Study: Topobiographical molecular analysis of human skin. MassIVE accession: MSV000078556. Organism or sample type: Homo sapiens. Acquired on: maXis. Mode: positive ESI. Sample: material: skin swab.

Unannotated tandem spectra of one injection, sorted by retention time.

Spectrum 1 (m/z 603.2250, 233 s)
365.1330 [100.0]; 261.1065 [15.7]
366.1378 [11.1]; 367.1434 [8.1]
262.1110 [3.7]; 329.2661 [3.1]
365.1963 [3.1]; 251.0767 [3.0]
406.4987 [2.8]; 368.1634 [2.7]
326.1386 [2.6]; 133.0651 [2.5]
209.9248 [2.5]; 187.0772 [2.4]

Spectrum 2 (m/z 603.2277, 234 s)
365.1339 [100.0]; 366.1357 [25.5]
261.1071 [18.3]; 262.1061 [9.8]
367.1406 [5.1]; 303.7547 [3.6]
193.1240 [3.5]; 219.1319 [3.5]
252.0856 [3.5]; 183.1172 [3.4]
221.1348 [3.4]; 272.1022 [3.4]
105.0328 [3.2]; 147.1161 [3.2]

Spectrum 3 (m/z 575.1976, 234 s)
337.1027 [100.0]; 261.1078 [29.1]
365.1346 [20.1]; 338.1077 [14.0]
406.1685 [5.4]; 227.1803 [4.8]
530.8199 [4.8]; 540.2009 [4.7]
125.0946 [4.5]; 336.1962 [4.5]
233.0795 [4.3]; 259.1676 [4.3]
273.0968 [4.3]; 419.1079 [4.3]

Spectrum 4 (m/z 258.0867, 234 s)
163.0744 [100.0]; 239.1258 [50.8]
164.0747 [32.2]; 105.0330 [17.0]
248.1114 [9.9]; 225.1459 [9.0]
239.2327 [8.7]; 218.0766 [8.4]
225.1083 [8.4]; 236.0929 [8.4]
256.0786 [8.4]; 106.0359 [7.7]
235.0810 [7.7]; 188.1119 [7.4]

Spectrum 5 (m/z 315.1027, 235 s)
149.0576 [100.0]; 105.0316 [26.9]
313.1553 [11.8]; 177.0900 [9.2]
150.0618 [7.3]; 297.1449 [5.9]
161.0915 [5.5]; 267.1626 [5.5]
217.1175 [5.3]; 105.0694 [4.9]
212.1945 [4.9]; 289.0510 [4.9]
306.1466 [4.9]; 198.1515 [4.7]

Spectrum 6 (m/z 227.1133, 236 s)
149.0571 [100.0]; 109.0986 [46.8]
207.1321 [41.5]; 105.0321 [37.2]
105.0756 [31.9]; 185.0973 [29.8]
131.0863 [28.7]; 205.0819 [27.7]
209.1275 [27.7]; 145.0807 [26.6]
145.9272 [26.6]; 205.1047 [26.6]
143.9884 [25.5]; 153.0859 [25.5]

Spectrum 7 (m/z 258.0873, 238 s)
163.0731 [100.0]; 239.1259 [45.1]
105.0321 [35.5]; 164.0770 [14.6]
240.1289 [9.1]; 215.0220 [5.0]
106.0344 [4.4]; 197.0085 [4.2]
178.9973 [3.7]; 160.9893 [3.4]
241.1321 [3.4]; 175.0036 [2.6]

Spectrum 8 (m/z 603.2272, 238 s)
365.1345 [100.0]; 366.1356 [29.2]
261.1059 [21.1]; 365.1833 [4.4]
239.1296 [4.3]; 367.1151 [4.0]
178.9977 [3.9]; 557.5422 [3.4]
211.0932 [3.3]; 511.9677 [3.2]
295.0846 [3.0]; 316.1983 [3.0]
176.0916 [2.9]; 182.0589 [2.9]

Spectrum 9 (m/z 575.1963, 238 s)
337.1029 [100.0]; 261.1075 [35.0]
338.1056 [18.0]; 340.0647 [14.8]
358.0775 [10.8]; 197.0106 [8.7]
179.0001 [7.9]; 359.0880 [5.6]
105.0322 [5.5]; 263.1100 [5.3]
262.1087 [5.1]; 335.1524 [4.9]
233.0312 [4.6]; 364.1311 [4.0]

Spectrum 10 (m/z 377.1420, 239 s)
258.0987 [100.0]; 295.0850 [13.0]
178.9980 [8.1]; 160.9882 [6.0]
197.0055 [5.6]; 259.0989 [5.6]
105.0315 [5.5]; 191.0531 [5.3]
260.0905 [5.1]; 277.0696 [4.6]
209.0674 [3.9]; 215.0222 [3.9]
110.1051 [3.5]; 314.0991 [3.5]

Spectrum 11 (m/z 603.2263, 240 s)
365.1337 [100.0]; 366.1367 [26.6]
261.1082 [18.4]; 262.1100 [6.0]
601.3217 [3.9]; 307.1010 [3.2]
583.2621 [2.5]; 152.0669 [2.2]
191.0712 [2.2]; 209.1133 [2.2]
367.1340 [2.2]; 433.7482 [2.2]
484.1851 [2.2]; 207.1028 [2.1]

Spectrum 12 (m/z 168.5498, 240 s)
107.0830 [100.0]; 99.0427 [98.5]
111.0421 [93.2]; 125.0967 [79.5]
105.0330 [78.0]; 101.0212 [39.4]
153.0892 [37.1]; 115.0380 [31.1]
143.1047 [31.1]; 135.0798 [30.3]
165.0216 [21.2]; 116.9724 [19.7]
106.0346 [18.9]; 166.0532 [18.9]

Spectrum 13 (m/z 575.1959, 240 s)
337.1032 [100.0]; 261.1070 [41.3]
338.1038 [17.3]; 262.1096 [9.1]
365.1292 [8.0]; 339.1172 [5.6]
366.1323 [4.4]; 121.1045 [4.3]
160.9894 [4.1]; 463.2426 [4.0]
291.0185 [3.9]; 284.1876 [3.6]
537.3447 [3.5]; 211.0931 [3.3]

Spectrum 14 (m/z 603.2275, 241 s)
365.1327 [100.0]; 261.1075 [23.6]
366.1367 [20.7]; 367.1411 [7.9]
262.1152 [4.7]; 367.2040 [4.1]
131.0856 [3.7]; 91.0548 [3.4]
337.1208 [3.3]; 601.3105 [3.3]
441.2416 [3.1]; 124.9858 [3.0]
263.1163 [3.0]; 266.0417 [3.0]

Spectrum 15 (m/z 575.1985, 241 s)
337.1022 [100.0]; 261.1075 [30.5]
338.1063 [24.2]; 339.1058 [7.2]
262.1126 [4.3]; 358.0779 [4.3]
209.0299 [2.9]; 160.9897 [2.7]
365.1349 [2.7]; 340.0711 [2.6]
105.0308 [2.6]; 233.0751 [2.6]
416.0489 [2.0]; 530.1837 [2.0]

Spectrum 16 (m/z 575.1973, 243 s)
337.1023 [100.0]; 261.1062 [66.6]
338.1054 [24.4]; 358.0780 [22.8]
262.1114 [16.1]; 340.0685 [13.0]
341.0707 [10.8]; 160.9873 [6.1]
335.1493 [5.5]; 359.0836 [5.0]
335.1801 [4.7]; 531.1624 [4.7]
215.0183 [4.5]; 339.1185 [4.2]

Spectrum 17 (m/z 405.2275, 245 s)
245.1363 [100.0]; 387.2345 [70.1]
217.1422 [44.6]; 227.1237 [31.9]
388.2357 [23.8]; 369.2275 [22.5]
171.0991 [16.8]; 189.1089 [16.1]
133.0445 [13.4]; 153.0861 [12.8]
246.1408 [12.8]; 127.0727 [11.7]
403.2021 [9.7]; 167.0403 [9.1]

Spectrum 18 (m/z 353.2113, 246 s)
351.2134 [100.0]; 97.9654 [58.0]
133.0973 [52.0]; 258.1287 [50.0]
264.0299 [48.0]; 97.0878 [46.0]
257.0939 [46.0]; 280.2300 [46.0]
323.0940 [46.0]; 155.1074 [44.0]
156.0398 [44.0]; 278.0808 [44.0]
140.1449 [42.0]; 319.9283 [42.0]

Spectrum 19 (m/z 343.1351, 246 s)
163.0735 [100.0]; 105.0320 [64.9]
164.0763 [19.4]; 291.1892 [13.8]
208.1370 [10.3]; 111.0773 [8.8]
244.0883 [8.8]; 150.0583 [8.1]
155.1107 [8.1]; 313.0877 [8.1]
113.0917 [7.8]; 223.1144 [7.8]
267.1534 [7.8]; 171.0989 [7.2]

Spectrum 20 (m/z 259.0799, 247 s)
199.1671 [100.0]; 106.0849 [30.9]
164.0769 [24.1]; 257.2462 [22.5]
165.0803 [17.3]; 200.1708 [15.7]
156.0397 [10.8]; 225.1443 [10.4]
99.0784 [10.0]; 147.0342 [10.0]
130.9999 [9.6]; 145.1071 [9.6]
235.0446 [9.6]; 235.9996 [9.6]

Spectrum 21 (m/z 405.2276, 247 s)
387.2355 [100.0]; 245.1355 [31.6]
388.2368 [25.5]; 217.1418 [20.9]
369.2246 [20.4]; 227.1263 [16.7]
370.2280 [12.9]; 171.0986 [6.9]
293.2125 [4.5]; 189.1091 [4.3]
143.1040 [4.2]; 125.0953 [4.1]
389.2423 [4.0]; 190.1160 [3.8]

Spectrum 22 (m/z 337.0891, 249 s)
335.2127 [100.0]; 335.1819 [77.6]
335.2425 [61.2]; 142.0791 [37.3]
303.9420 [37.3]; 151.0804 [35.8]
105.0695 [34.3]; 217.1675 [34.3]
235.9720 [34.3]; 264.1138 [34.3]
295.0856 [34.3]; 148.0751 [32.8]
165.0829 [32.8]; 189.1222 [32.8]

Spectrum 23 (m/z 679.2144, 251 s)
365.1348 [100.0]; 337.1036 [64.7]
366.1371 [21.3]; 367.1388 [14.0]
338.1082 [12.7]; 143.0832 [9.3]
129.0705 [7.3]; 216.1637 [7.0]
457.2625 [6.8]; 500.2844 [6.8]
612.9534 [6.8]; 223.0162 [6.5]
495.6526 [6.5]; 536.5520 [6.5]

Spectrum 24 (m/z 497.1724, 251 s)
261.1076 [100.0]; 262.1143 [16.8]
259.0932 [14.0]; 495.2601 [14.0]
125.0924 [11.2]; 232.0729 [9.1]
460.3243 [8.7]; 245.1484 [8.4]
116.0838 [8.0]; 265.0774 [8.0]
283.1963 [8.0]; 441.4210 [8.0]
137.0925 [7.7]; 151.0388 [7.7]

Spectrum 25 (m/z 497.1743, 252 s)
261.1067 [100.0]; 437.1713 [14.6]
262.1093 [14.3]; 259.0922 [13.7]
105.0308 [11.9]; 260.0986 [9.8]
117.0712 [9.2]; 105.0718 [7.7]
123.0925 [7.7]; 119.9106 [7.4]
255.0902 [7.1]; 382.6621 [7.1]
401.6813 [7.1]; 135.1163 [6.8]

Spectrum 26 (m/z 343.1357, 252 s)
163.0744 [100.0]; 105.0320 [56.6]
164.0789 [20.4]; 267.1539 [14.0]
121.1000 [7.0]; 149.0564 [6.5]
247.0197 [6.5]; 271.1650 [6.2]
137.1320 [5.9]; 167.1070 [5.9]
217.1089 [5.9]; 209.1333 [5.7]
215.0164 [5.7]; 290.1846 [5.7]

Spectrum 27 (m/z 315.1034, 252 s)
149.0572 [100.0]; 105.0324 [26.6]
150.0622 [12.7]; 106.0351 [12.5]
177.0871 [7.6]; 313.1556 [6.4]
185.0351 [4.9]; 150.1093 [4.7]
157.0570 [4.7]; 172.0780 [4.7]
197.0087 [4.7]; 293.0603 [4.7]
296.1212 [4.5]; 189.1112 [4.3]

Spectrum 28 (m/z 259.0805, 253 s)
164.0767 [100.0]; 105.0296 [81.5]
257.2471 [66.7]; 249.1429 [55.5]
149.0977 [51.8]; 143.1046 [50.0]
257.0851 [50.0]; 119.0847 [48.1]
137.0506 [48.1]; 184.0925 [48.1]
153.0884 [44.4]; 198.0733 [42.6]
139.0713 [40.7]; 173.1490 [40.7]

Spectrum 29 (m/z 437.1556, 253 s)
377.1559 [100.0]; 435.2661 [86.1]
378.1555 [56.5]; 235.1296 [42.6]
401.2144 [33.9]; 142.0789 [32.2]
295.1525 [26.1]; 300.0654 [26.1]
117.0684 [23.5]; 165.0854 [23.5]
141.0760 [21.7]; 317.1346 [20.9]
385.2367 [20.9]; 413.0331 [20.9]

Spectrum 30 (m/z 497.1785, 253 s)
259.0911 [100.0]; 261.1080 [56.6]
260.0956 [17.2]; 437.1814 [7.0]
262.1107 [6.5]; 337.0959 [5.4]
495.2070 [4.9]; 166.1087 [4.4]
289.2000 [4.4]; 129.0638 [3.9]
142.0696 [3.9]; 149.0589 [3.9]
479.2714 [3.9]; 495.2948 [3.9]

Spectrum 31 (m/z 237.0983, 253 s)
163.0731 [100.0]; 105.0321 [36.7]
115.0739 [27.1]; 97.0617 [11.1]
164.0778 [9.6]; 123.0771 [6.5]
98.0677 [6.2]; 106.0357 [5.9]
161.9912 [5.9]; 165.0317 [5.9]
215.0631 [5.9]; 221.0491 [5.9]
123.0396 [5.7]; 125.0947 [5.4]

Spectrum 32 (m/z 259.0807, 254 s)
257.2487 [100.0]; 164.0775 [95.0]
125.0950 [87.5]; 105.0654 [72.5]
135.0747 [70.0]; 225.1501 [70.0]
96.0853 [65.0]; 99.0783 [60.0]
173.0574 [60.0]; 256.2569 [60.0]
109.0997 [55.0]; 203.1787 [55.0]
211.0630 [55.0]; 127.0928 [52.5]

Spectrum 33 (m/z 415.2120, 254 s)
227.1261 [100.0]; 189.1097 [88.7]
261.1071 [74.6]; 125.0946 [46.2]
259.0894 [46.2]; 171.1034 [34.9]
401.2129 [32.1]; 160.9907 [29.3]
413.1987 [29.3]; 250.8214 [26.4]
215.0689 [24.5]; 226.1476 [23.6]
309.1144 [23.6]; 397.2167 [23.6]

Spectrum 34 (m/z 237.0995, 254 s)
163.0732 [100.0]; 105.0315 [49.6]
164.0787 [19.0]; 115.0728 [12.1]
227.0593 [11.8]; 211.0593 [10.5]
177.0883 [9.6]; 116.0602 [6.7]
116.9971 [6.4]; 171.0312 [6.4]
195.0490 [6.4]; 197.1650 [6.4]
156.9748 [6.2]; 109.0623 [5.9]

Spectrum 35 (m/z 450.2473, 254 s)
245.1359 [100.0]; 415.2304 [45.9]
227.1253 [32.2]; 416.2404 [18.7]
397.2183 [10.6]; 228.1290 [8.6]
331.1543 [6.8]; 167.0864 [6.1]
171.1003 [6.1]; 245.0395 [6.1]
217.0854 [5.9]; 406.1205 [5.9]
115.1091 [5.4]; 125.0961 [5.4]

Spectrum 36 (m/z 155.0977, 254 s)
109.0992 [100.0]; 137.0944 [43.8]
110.1032 [20.6]; 95.0479 [10.2]
99.0429 [10.1]; 138.0966 [5.1]
107.0832 [4.7]; 129.0186 [3.5]
145.0663 [3.4]; 85.9621 [3.2]
109.0631 [3.2]; 112.0495 [3.2]
96.0951 [3.1]; 119.0836 [3.1]

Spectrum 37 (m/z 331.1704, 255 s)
149.0580 [100.0]; 226.2146 [35.7]
105.0318 [31.0]; 177.0861 [28.4]
150.0609 [15.6]; 115.0515 [12.0]
284.1205 [8.6]; 173.0339 [8.3]
174.0789 [7.6]; 238.1147 [7.3]
161.0941 [7.0]; 137.0226 [6.8]
214.1020 [6.8]; 293.0434 [6.5]

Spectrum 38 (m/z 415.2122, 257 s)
227.1247 [100.0]; 189.1091 [55.7]
397.2212 [47.2]; 228.1299 [44.3]
125.0933 [43.2]; 261.1071 [27.3]
379.2463 [21.0]; 171.0993 [20.5]
199.1284 [17.0]; 398.2257 [17.0]
338.1969 [16.5]; 246.1768 [14.8]
135.0816 [14.2]; 268.1451 [14.2]

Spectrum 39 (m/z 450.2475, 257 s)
415.2296 [100.0]; 227.1258 [64.9]
245.1360 [38.8]; 397.2193 [24.0]
416.2343 [22.4]; 228.1280 [10.7]
398.2210 [8.8]; 246.1362 [4.7]
417.2420 [4.3]; 189.1107 [4.1]
91.0513 [3.7]; 125.0923 [3.6]
209.0428 [3.6]; 305.1840 [3.6]

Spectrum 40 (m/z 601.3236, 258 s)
365.1354 [100.0]; 366.1400 [21.7]
261.1056 [16.3]; 107.0453 [12.3]
262.1046 [12.0]; 189.1346 [10.3]
283.1660 [10.0]; 237.0360 [9.0]
440.1563 [9.0]; 178.9921 [8.7]
97.0661 [8.3]; 124.0783 [8.3]
149.0225 [8.3]; 158.9238 [8.3]

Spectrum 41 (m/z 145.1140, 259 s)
103.0728 [100.0]; 117.0908 [73.3]
109.0997 [44.3]; 120.0521 [20.6]
138.0930 [20.6]; 130.0102 [19.9]
110.1003 [18.3]; 118.0931 [18.3]
123.9588 [18.3]; 126.0661 [18.3]
99.0783 [17.6]; 89.0549 [16.8]
115.9617 [15.3]; 127.1107 [15.3]

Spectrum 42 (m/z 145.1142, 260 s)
103.0739 [100.0]; 117.0890 [80.7]
115.0731 [52.2]; 127.0344 [14.0]
102.9183 [10.1]; 104.0742 [10.1]
116.0730 [10.1]; 99.0763 [9.7]
109.0979 [9.7]; 118.0955 [9.7]
127.1107 [9.7]; 124.0406 [9.2]

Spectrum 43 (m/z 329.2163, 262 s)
149.0577 [100.0]; 293.2081 [37.8]
157.1192 [32.2]; 155.1046 [31.6]
105.0326 [17.0]; 173.1133 [15.8]
276.2037 [15.5]; 275.1959 [14.2]
311.2280 [12.4]; 294.2158 [11.1]
278.1235 [9.6]; 107.0432 [9.0]
153.1252 [9.0]; 261.1076 [9.0]

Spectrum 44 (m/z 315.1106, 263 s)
149.0579 [100.0]; 105.0332 [18.5]
150.0605 [16.0]; 177.0884 [14.0]
313.1570 [10.1]; 157.0820 [8.1]
153.1056 [6.4]; 175.0955 [6.2]
107.0823 [5.9]; 189.1057 [5.9]
246.1268 [5.9]; 239.1127 [5.7]
260.1640 [5.7]; 281.1618 [5.7]

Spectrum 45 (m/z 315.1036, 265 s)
149.0572 [100.0]; 105.0313 [20.4]
177.0871 [18.8]; 313.1638 [13.1]
150.0604 [9.4]; 114.1002 [6.8]
265.1227 [6.8]; 116.0581 [6.5]
229.0961 [6.5]; 165.0828 [6.3]
157.0545 [6.0]; 161.9861 [6.0]
219.1319 [6.0]; 253.0113 [6.0]

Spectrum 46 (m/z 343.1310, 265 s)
163.0738 [100.0]; 105.0319 [34.6]
164.0764 [19.1]; 106.0345 [8.7]
293.2059 [6.9]; 233.0855 [5.1]
309.2087 [4.9]; 318.1240 [4.8]
229.0780 [4.4]; 147.1113 [4.2]
155.1097 [4.2]; 157.1168 [4.1]
186.0126 [4.1]; 208.1368 [4.1]

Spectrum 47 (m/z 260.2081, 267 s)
106.0845 [100.0]; 199.1649 [44.2]
155.1394 [23.9]; 242.2117 [20.3]
231.0684 [17.2]; 163.0760 [16.6]
181.0514 [16.6]; 237.1127 [16.0]
230.0721 [15.3]; 147.1161 [14.7]
225.1560 [14.1]; 105.0308 [13.5]
164.0768 [13.5]; 142.0766 [12.9]

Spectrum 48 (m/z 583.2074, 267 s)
581.3610 [100.0]; 131.0840 [79.6]
143.0846 [72.2]; 111.0730 [57.4]
102.0670 [55.5]; 221.1364 [51.9]
199.1235 [50.0]; 210.1062 [48.1]
329.1252 [48.1]; 118.0736 [46.3]
251.0985 [46.3]; 272.1513 [46.3]
105.0674 [44.4]; 115.0536 [44.4]

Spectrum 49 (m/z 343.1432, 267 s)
163.0728 [100.0]; 105.0316 [37.6]
164.0763 [10.6]; 323.0757 [7.5]
105.0043 [5.5]; 149.0540 [5.1]
327.2343 [4.9]; 106.0356 [4.7]
305.0833 [4.5]; 118.0628 [4.3]
155.0527 [4.3]; 189.1085 [4.3]
237.1645 [4.3]; 291.1065 [4.3]

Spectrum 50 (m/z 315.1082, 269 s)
149.0577 [100.0]; 105.0313 [52.5]
313.1563 [14.9]; 177.0878 [14.6]
150.0611 [12.1]; 171.1039 [7.4]
165.1160 [6.4]; 144.1601 [6.2]
273.1230 [6.2]; 93.0672 [5.9]
163.0760 [5.9]; 195.0795 [5.9]
113.0915 [5.7]; 313.0874 [5.7]

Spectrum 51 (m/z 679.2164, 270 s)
365.1332 [100.0]; 337.1017 [42.8]
366.1360 [20.2]; 367.1392 [11.7]
338.1085 [7.4]; 619.2971 [5.4]
545.8206 [4.3]; 498.0855 [4.2]
677.3948 [4.2]; 149.0603 [4.0]
267.0653 [4.0]; 350.1729 [3.7]
367.2545 [3.7]; 191.1068 [3.5]

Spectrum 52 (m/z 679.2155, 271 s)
365.1324 [100.0]; 337.1021 [64.3]
366.1377 [11.5]; 338.1086 [8.9]
365.1870 [5.5]; 167.1198 [5.4]
339.1104 [5.4]; 297.0902 [4.9]
197.0123 [4.4]; 184.0681 [4.1]
363.1714 [4.1]; 165.0879 [4.0]
537.1508 [4.0]; 677.3728 [4.0]

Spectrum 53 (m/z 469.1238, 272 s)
261.1074 [100.0]; 467.2577 [57.1]
403.1650 [51.8]; 359.2531 [50.0]
413.1462 [50.0]; 312.1840 [48.2]
97.0609 [46.4]; 301.0373 [46.4]
311.0609 [46.4]; 405.1593 [44.6]
421.1945 [44.6]; 436.3023 [44.6]
105.0695 [42.8]; 160.0863 [42.8]

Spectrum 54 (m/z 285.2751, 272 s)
240.2293 [100.0]; 241.2343 [17.3]
209.0614 [8.1]; 121.1022 [4.9]
247.2385 [4.7]; 103.1222 [4.2]
121.0607 [4.2]; 155.1122 [4.2]
247.1510 [4.2]; 105.0287 [4.0]
191.1426 [4.0]; 223.0845 [4.0]
140.1542 [3.9]; 153.1253 [3.9]

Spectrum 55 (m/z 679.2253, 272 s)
365.1332 [100.0]; 337.1021 [82.6]
366.1358 [29.5]; 115.0515 [11.9]
338.1066 [9.8]; 367.1541 [8.5]
507.7025 [6.4]; 570.2983 [6.4]
251.1238 [6.0]; 299.1671 [6.0]
362.2173 [5.7]; 363.1715 [5.7]
600.0471 [5.7]; 129.0683 [5.5]

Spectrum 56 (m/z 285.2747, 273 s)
240.2300 [100.0]; 241.2339 [9.1]
159.1368 [6.4]; 107.0843 [5.2]
113.0568 [4.6]; 183.1710 [4.6]
249.1741 [4.6]; 95.0823 [4.4]
167.9819 [4.4]; 214.0874 [4.4]
239.1434 [4.4]; 111.1149 [4.2]
160.9881 [4.2]; 217.0736 [4.2]

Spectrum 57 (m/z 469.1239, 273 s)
261.1039 [100.0]; 160.9881 [73.1]
287.0973 [51.9]; 341.0988 [51.9]
143.0261 [48.1]; 195.1045 [48.1]
348.1815 [48.1]; 124.1181 [44.2]
137.1320 [44.2]; 183.0983 [44.2]
239.1496 [44.2]; 240.9732 [44.2]
291.1099 [44.2]; 324.1343 [44.2]

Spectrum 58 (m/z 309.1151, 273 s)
291.1851 [100.0]; 213.0530 [65.9]
137.1273 [55.3]; 237.1034 [53.2]
111.0787 [51.1]; 201.1095 [51.1]
275.2082 [51.1]; 169.1150 [48.9]
240.2297 [48.9]; 248.2022 [48.9]
264.1362 [48.9]; 287.1444 [48.9]
139.0688 [46.8]; 187.0417 [46.8]

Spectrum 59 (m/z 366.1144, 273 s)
307.2697 [100.0]; 262.2120 [79.8]
240.2294 [67.5]; 331.1916 [27.0]
126.0506 [25.8]; 243.0969 [23.3]
308.2709 [22.7]; 272.1874 [19.6]
105.0333 [17.8]; 195.0656 [17.8]
343.7144 [16.6]; 341.1501 [16.0]
94.0788 [15.3]; 181.0407 [14.7]

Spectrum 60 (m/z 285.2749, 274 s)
240.2289 [100.0]; 241.2317 [53.3]
139.1142 [27.5]; 99.0446 [22.5]
122.1041 [21.7]; 205.0363 [21.7]
194.1282 [19.2]; 203.9786 [19.2]
223.1705 [19.2]; 237.1798 [19.2]
121.1022 [17.5]; 159.1368 [17.5]
219.1848 [17.5]; 113.0579 [16.7]
